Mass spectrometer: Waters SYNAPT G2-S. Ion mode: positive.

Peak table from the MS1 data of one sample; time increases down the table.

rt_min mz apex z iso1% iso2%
11.66 605.370 3.3e2 - - -
11.66 179.029 2.6e2 - - -
11.66 140.985 2.1e2 - - -
11.66 411.144 2.0e2 - - -
11.68 265.214 3.7e2 - - -
11.68 95.079 3.2e2 - - -
11.68 133.095 3.2e2 - - -
11.68 423.280 3.1e2 - - -
11.68 209.093 2.8e2 - - -
11.68 271.169 2.4e2 - - -
11.68 179.102 2.4e2 - - -
11.68 251.198 2.1e2 - - -
11.68 133.043 1.5e2 - - -
11.68 147.110 1.4e2 - - -
11.71 207.171 4.1e2 - - -
11.71 372.352 4.0e2 - - -
11.71 159.111 3.7e2 - - -
11.71 118.070 3.5e2 - - -
11.71 117.063 3.5e2 - - -
11.71 233.074 3.3e2 - - -
11.71 193.118 2.6e2 - - -
11.71 175.107 2.3e2 - - -
11.71 195.026 2.0e2 - - -
11.74 145.095 4.0e2 - - -
11.74 587.383 2.9e2 2 109 -
11.74 170.091 2.0e2 - - -
11.74 379.224 1.5e2 - - -
11.74 170.112 1.3e2 - - -
11.77 429.303 4.4e2 - - -
11.77 413.226 4.1e2 - - -
11.77 284.236 3.1e2 - - -
11.77 265.176 3.0e2 - - -
11.77 135.075 2.8e2 - - -
11.77 467.257 2.2e2 - - -
11.77 219.207 2.0e2 - - -
11.77 128.055 1.7e2 - - -
11.77 165.065 1.6e2 - - -
11.79 203.101 3.2e2 - - -
11.79 197.125 2.8e2 - - -
11.79 251.089 2.6e2 - - -
